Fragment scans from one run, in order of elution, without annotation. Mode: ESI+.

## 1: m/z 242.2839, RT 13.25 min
strong (>30%): 242.2809
medium (5-30%): 90.9749 107.9652 133.9736 201.0623 158.9612 116.9709 118.9724 175.9499 225.1352 175.0378 85.0993 153.9977 211.0750 216.1242 131.0439 162.9060 184.8787

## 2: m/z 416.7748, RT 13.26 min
strong (>30%): 80.9481
medium (5-30%): 248.8653 107.9678 284.8724 123.0629 414.3774 208.9122 209.9129 313.2773 192.1424 369.7992 250.8577 252.9658 275.0884 182.9723 210.8116 415.0517 184.8864 383.0787 414.3238 82.9453 132.9855

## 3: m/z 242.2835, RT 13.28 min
strong (>30%): 242.2808
medium (5-30%): 106.9528 125.9750 90.9764 185.1106 199.2184 217.9184 227.1124 233.1902 134.9499

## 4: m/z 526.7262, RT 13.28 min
strong (>30%): 190.9016
medium (5-30%): 90.9760 226.9516 208.9160 191.8988 167.0960 82.9444 352.7967 157.0042 184.8868 107.9715 190.8728 80.9473 206.9230 343.7903 209.9217 362.8306 506.9776 312.8208 355.9771 191.0753 412.7784

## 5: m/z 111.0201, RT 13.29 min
strong (>30%): 106.0146 97.0095 88.0041 107.0134 109.0182
medium (5-30%): 98.0122 89.0023 83.0579 96.8759 100.0095 106.1389 76.9312
weak (<5%): 105.9530 82.0653 111.0211

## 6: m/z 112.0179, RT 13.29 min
strong (>30%): 97.0100 106.0141
medium (5-30%): 89.0033 107.0139 109.0196 98.0074 88.0059 100.0089 109.9887 88.9853 92.9995 101.0098 78.9990
weak (<5%): 86.0605

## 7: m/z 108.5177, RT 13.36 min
strong (>30%): 99.5160

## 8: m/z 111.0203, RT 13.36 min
strong (>30%): 97.0089 106.0149
medium (5-30%): 109.0175 107.0124 88.0041 98.0070 101.0099 79.0583 89.0006 100.0136 79.9960
weak (<5%): 107.9980 111.0205 100.8909

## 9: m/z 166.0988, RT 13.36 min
strong (>30%): 166.0965 124.0857
medium (5-30%): 107.0587 135.0648 138.0999 115.9603 145.0923

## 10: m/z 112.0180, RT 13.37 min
strong (>30%): 97.0095 98.0062 106.0150 112.0186
medium (5-30%): 107.0156 88.0047 106.9839 109.0185 86.0512 89.0018 110.0165 100.0117 79.9954

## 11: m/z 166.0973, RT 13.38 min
strong (>30%): 125.0850 124.0882 124.1138 132.0826 149.0720 147.9235 123.9729

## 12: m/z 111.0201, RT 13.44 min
strong (>30%): 97.0092 88.0040 106.0141 98.0066
medium (5-30%): 111.0185 101.0125 98.9363 78.9975 100.0180 108.9785 93.0011 105.9217 107.0113 104.1197

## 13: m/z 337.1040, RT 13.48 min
strong (>30%): 252.8855 190.9047 164.9007 269.0870 268.8181 290.8770 318.1361 80.9451 217.9233 226.9537 241.1775 256.2613 107.9667 268.2067 158.9673 297.3307 230.8947 200.9247

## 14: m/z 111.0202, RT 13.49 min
strong (>30%): 97.0103 106.0153
medium (5-30%): 78.9993 88.0055 89.0030 75.9449 96.9545 98.0045 87.0045 107.9023 88.0651 111.0196

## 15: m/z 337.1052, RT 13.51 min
strong (>30%): 337.1057
medium (5-30%): 190.8994 252.8792 199.0240 200.9531 221.0753 294.1121 137.0570 191.9040 243.9622 288.8708 135.1166 167.9167

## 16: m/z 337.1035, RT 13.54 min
strong (>30%): 337.1053
medium (5-30%): 184.8873 267.1339 296.3260 267.9663 232.8788 189.0359 210.0751 266.9781 200.0586 289.8802 90.9748 280.9822 300.2008 315.0007
weak (<5%): 214.0536 200.8604

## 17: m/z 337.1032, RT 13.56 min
strong (>30%): 337.1056
medium (5-30%): 189.1306 330.2499 305.1151 208.9116 308.1045 169.0497 224.8504 96.0778 296.8638 296.9682 315.8838 278.1388 184.8640
weak (<5%): 296.3236 335.2511

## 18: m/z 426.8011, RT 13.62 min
strong (>30%): 90.9753
medium (5-30%): 378.8248 226.9617 135.0775 203.0531 252.8915 305.1691 190.8939 184.8976 369.1402 91.9812 346.7884 183.1382 299.9135 310.7857 258.8207 380.8640 296.9930 424.3234 295.9377 363.2381 372.3646

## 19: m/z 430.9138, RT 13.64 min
strong (>30%): 226.9516
medium (5-30%): 90.9756 158.9633 429.2815 243.0327 262.9327 294.8950 175.9527 90.9552 243.9355 165.0638 406.9937 277.9252 377.1290 188.9931 107.9651 184.8835 220.9642 428.3456 293.1792 294.9373 342.7797

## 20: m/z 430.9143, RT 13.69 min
strong (>30%): 226.9525 158.9640
medium (5-30%): 429.2965 90.9755 294.9444 362.9225 346.1496 227.9632 408.9863 196.0693 265.9604 184.8858 271.9819 423.8266 375.2140 80.9485 222.8798 228.9549 289.1338 260.9276 292.1198 384.8848

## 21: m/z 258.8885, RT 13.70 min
strong (>30%): 90.9764
medium (5-30%): 191.8772 190.9658 227.0555 202.0290 177.0531 107.9654 229.0538 218.1528 217.0518 139.0977 189.0535 147.0738 228.8925 206.0574 257.1375 123.9451

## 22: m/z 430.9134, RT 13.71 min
strong (>30%): 226.9520
medium (5-30%): 90.9790 226.9163 428.3004 429.2904 262.9757 361.8110 80.9422 190.9002 428.7164 184.8950 427.9329 227.9559 259.1073 415.3456 158.0015 177.0321 266.1633 191.9029 392.9790 256.0149 294.9174

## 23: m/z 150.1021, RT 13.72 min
strong (>30%): 150.1001 80.9491
medium (5-30%): 82.9440 110.0735 123.0517

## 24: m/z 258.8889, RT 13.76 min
strong (>30%): 90.9753
medium (5-30%): 253.9125 148.0722 80.9478 189.0424 230.1378 135.0574 137.1348 215.1326 257.0973

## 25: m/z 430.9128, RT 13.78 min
strong (>30%): 226.9493 158.9618 90.9767
medium (5-30%): 307.1009 299.9587 260.9337 428.2299 429.2662 92.9817 361.0852 294.9710 362.9292 216.9203 304.9683 429.3134 184.8854 291.1780 302.8136 406.9747 80.9472 294.9399 361.1269

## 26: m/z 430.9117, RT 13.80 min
strong (>30%): 226.9485 90.9770
medium (5-30%): 158.9641 362.9300 116.1066 184.8873 80.9509 107.0882 332.8234 140.0690 135.0035 108.9875 302.9885 264.8517 333.1943 322.9664 107.9571 210.9025 428.2454 164.9921 170.9612 184.8427

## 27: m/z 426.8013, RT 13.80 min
strong (>30%): 90.9764 258.8907
medium (5-30%): 226.9517 184.8859 310.8320 385.7778 329.2040 405.9010 156.1290 261.0357 158.9598 82.9447 190.9016 250.1809 293.8687 259.0598 298.8807 346.2490 381.8158 235.0361 329.3393 362.9233

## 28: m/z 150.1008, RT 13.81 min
strong (>30%): 150.0981
medium (5-30%): 80.9474 111.0807 82.9430 110.0710 133.0672 133.9325

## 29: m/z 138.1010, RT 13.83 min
strong (>30%): 138.1041
medium (5-30%): 80.9493 116.9737 97.0714 122.0750

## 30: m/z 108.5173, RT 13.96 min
strong (>30%): 99.5145

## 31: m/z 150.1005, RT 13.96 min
strong (>30%): 150.1009
medium (5-30%): 80.9463 121.0846 119.0634 121.0427 109.0769 110.0728 133.9254 82.9435 132.0810

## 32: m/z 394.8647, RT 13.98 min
strong (>30%): 226.9488 158.9641 90.9787
medium (5-30%): 393.2143 393.3103 128.9563 82.9454 223.8910 227.9595 240.9687 354.9858 80.9518 139.8667 201.0826 210.8854 147.0094 247.2413 379.0702 363.2758 329.9909 227.1755 306.9162

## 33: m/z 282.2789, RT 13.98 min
strong (>30%): 282.2753
medium (5-30%): 90.9735 263.1360 216.9198 93.0450 240.2710 279.8995 216.9028 240.9597 173.1012 85.1017 175.0264 243.1383 258.9035 241.2727 242.9257

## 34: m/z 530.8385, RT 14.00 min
strong (>30%): 226.9509
medium (5-30%): 90.9772 158.9633 196.9835 447.1795 313.9964 107.9682 233.9128 296.8705 301.1546 326.8784 184.8743 191.8632 208.8830 317.9960 362.9407 240.8687 324.9806 360.8212 390.7889 528.3039 295.9243

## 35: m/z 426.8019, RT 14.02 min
strong (>30%): 90.9765 226.9481
medium (5-30%): 190.9016 294.9562 175.0380 158.9543 266.8978 310.8376 176.9768 256.9604 122.9804 259.0833 425.2910 175.9678 358.8565 176.0194 206.8928 369.1278 424.1831 424.4014 197.0776 270.9826

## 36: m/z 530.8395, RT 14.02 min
strong (>30%): 226.9501 90.9765 158.9628
medium (5-30%): 228.9533 362.9329 284.8271 346.1613 294.9345 246.9742 360.9675 528.4202 320.8904 123.9454 198.8500 352.7957 442.7661 226.9895 462.9233 296.8190 366.9399 453.0288 227.9474

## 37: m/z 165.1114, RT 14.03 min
strong (>30%): 165.1119 124.0854
medium (5-30%): 125.0796 148.0904 150.0572 123.0553 123.0911 126.1184 137.0914 119.9678 155.0931 108.0303 149.0847

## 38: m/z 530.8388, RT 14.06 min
strong (>30%): 226.9490 90.9761
medium (5-30%): 158.9619 362.9173 107.9686 152.0759 176.0284 162.9267 172.0820 192.8950 294.9372 295.9482 426.7758 305.2451 363.9187 227.9551 326.8577 308.8202 314.0249 353.9826 459.9517 235.8070

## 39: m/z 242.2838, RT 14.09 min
strong (>30%): 242.2811
medium (5-30%): 175.9548 107.9727 184.2138 161.0574 171.0630 172.9840 221.0005 228.9013 85.1004 177.0709 91.9809 187.0730 175.0587 181.1863 174.9952 113.1341 156.9877 184.8863 171.0423 174.9364 189.1156

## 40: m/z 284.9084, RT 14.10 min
strong (>30%): 216.9231 80.9478 283.2756
medium (5-30%): 90.9766 218.9188 261.8907 279.9059 283.1186 116.9721 281.8974 82.9406 226.9579 216.8867 259.9399 282.2740 148.9357 267.2030 139.0454 241.1298 235.9156 246.9041 133.0638

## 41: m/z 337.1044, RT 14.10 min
strong (>30%): 337.1015
medium (5-30%): 214.1493 184.8884 190.9017 82.9454 201.0993 226.9498 132.9795 212.1103 268.1425 261.0849 184.0816 158.9601 195.0814 218.9291 180.8727 252.9837 319.0471 264.1954 227.9514 230.1920 179.1015

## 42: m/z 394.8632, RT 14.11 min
strong (>30%): 226.9490 158.9646 90.9756 393.2042 184.8882
medium (5-30%): 393.0876 352.8010 156.9470 240.8553 328.0897 206.8568 355.1242 174.0256 227.9378 244.9030 230.9243 294.7982 309.1016 229.0628 252.9629 262.9462 372.9906

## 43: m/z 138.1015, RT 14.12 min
strong (>30%): 138.1008
medium (5-30%): 80.9492 111.1002 121.0781 111.0502

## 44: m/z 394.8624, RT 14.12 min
strong (>30%): 226.9494 90.9756
medium (5-30%): 158.9660 393.2949 324.2850 228.8759 206.9650 190.0511 104.9939 329.8766 392.3967 226.9052 393.2064 107.9655 230.9853 354.9633 351.0011 108.9533
weak (<5%): 228.9652 255.0519 120.9899 135.0003

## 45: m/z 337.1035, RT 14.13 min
strong (>30%): 337.1066
medium (5-30%): 296.3363 335.2742 172.0886 302.9820 125.1326 268.9853 113.1379 203.0660
weak (<5%): 296.8442 90.9776 115.9594 136.1202

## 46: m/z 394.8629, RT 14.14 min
strong (>30%): 226.9508 90.9753
medium (5-30%): 158.9649 393.2074 370.0074 158.9440 133.9817 326.9490 159.1785 191.8988 224.9797 251.1736 393.2884 226.8919 347.9017 285.8194 234.0817 97.1023 159.9612 259.1241 268.2622 327.0073

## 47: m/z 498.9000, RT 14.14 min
strong (>30%): 226.9512 158.9647
medium (5-30%): 90.9740 362.9241 165.9243 149.0757 294.9525 301.9012 316.8599 430.9101 242.9181 243.9416 250.9538 382.8028 159.9717 485.2752 330.2780 357.0085 411.1113 419.9178 80.9462 107.9652

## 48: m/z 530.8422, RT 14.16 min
strong (>30%): 226.9528 158.9613 90.9765
medium (5-30%): 362.9186 368.1011 168.1509 178.9812 294.9376 196.8670 337.1126 356.8253 491.5639 321.2250 227.9470 487.1028 82.9459 158.0232 106.9667 344.8077 421.8305 134.9989 320.8570

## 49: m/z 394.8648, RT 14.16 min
strong (>30%): 226.9511 158.9640 90.9761
medium (5-30%): 393.2162 91.9781 266.0139 227.0850 252.1265 242.8435 243.9424 277.9120 238.9693 325.0097 347.1862 107.9712 189.0445 227.0508 228.0146 261.9807 311.1699 393.2936 221.0558

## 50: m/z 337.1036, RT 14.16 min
strong (>30%): 337.1038
medium (5-30%): 82.9434 268.8462 292.2624 296.3307 268.1027 204.0192 251.9504 190.8848 208.9076 226.9605 335.0254 335.2144 268.9392 158.9619 219.9275 292.0685 335.1344
weak (<5%): 290.9469

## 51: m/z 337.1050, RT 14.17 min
strong (>30%): 337.1024
medium (5-30%): 209.0550 294.3272 111.1197 81.0670 253.1069 116.9726 272.9490 140.0698 292.1511 333.1679 203.1759 235.0838 145.1038
weak (<5%): 145.1332

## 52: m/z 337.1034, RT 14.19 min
strong (>30%): 337.1010
medium (5-30%): 82.9439 335.0156 167.9237 168.9845 289.8782 271.0391 280.9180 269.8555 90.9782 207.2110 226.9464 276.2438

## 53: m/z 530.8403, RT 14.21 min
strong (>30%): 226.9511 158.9645
medium (5-30%): 226.9133 507.3553 90.9772 192.9057 80.9443 362.9176 344.9663 363.0185 404.8199 260.9435 328.9560 461.7993 294.9483 385.7320 161.0148 245.7917 329.0885 528.6318 190.8757 278.8737

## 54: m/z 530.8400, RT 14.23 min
strong (>30%): 226.9510 158.9624
medium (5-30%): 184.8928 284.8188 362.9244 84.0986 334.8806 407.2295 229.0622 228.8700 285.8219 303.2310 307.8422 396.9155 394.8816 209.1718 402.8186 227.9384 286.9097 185.8885 305.0962 306.8881

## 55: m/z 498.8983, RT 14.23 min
strong (>30%): 226.9529 90.9768
medium (5-30%): 362.9165 216.9362 227.9585 430.9237 284.8100 191.9454 327.2432 377.2441 158.9635 110.0499 430.9034 199.9900 294.9319 162.8923 439.1062 208.9158 326.9868 158.9451 190.9045 140.0652

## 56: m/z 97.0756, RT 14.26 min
strong (>30%): 97.0751
medium (5-30%): 96.0440

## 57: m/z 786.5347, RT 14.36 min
strong (>30%): 124.0874
medium (5-30%): 125.0826 123.0918 122.0995 783.1876 90.9735 101.0518 337.0799 480.7605 782.7835 226.9534 242.8476 348.9899 190.9532 381.9306 588.6777 252.8876 331.1137 510.7481 489.8471 243.9294 478.7408

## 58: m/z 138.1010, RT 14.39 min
strong (>30%): 138.1017
medium (5-30%): 99.0551 80.9466 117.1416
weak (<5%): 78.9464

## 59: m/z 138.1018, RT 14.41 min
strong (>30%): 138.1000
medium (5-30%): 122.0680 120.0384 85.0753 97.0934 80.9417 96.0830
weak (<5%): 97.0616

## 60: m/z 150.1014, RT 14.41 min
strong (>30%): 150.1006 80.9476
medium (5-30%): 82.9465 134.0745 108.0806 110.0341 92.0478 91.0528 110.0829 134.0561
weak (<5%): 110.0761 123.9712

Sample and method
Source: Citrus sinensis
Mass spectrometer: maXis 4G
Preparation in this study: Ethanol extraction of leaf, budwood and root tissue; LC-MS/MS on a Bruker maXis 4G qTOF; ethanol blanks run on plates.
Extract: ethanol
Strain: Parson Brown scion
Genotype: rootstock Sour Orange
Disease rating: 3
Material: Roots
Health: Sick
Setting: orchard grove
Data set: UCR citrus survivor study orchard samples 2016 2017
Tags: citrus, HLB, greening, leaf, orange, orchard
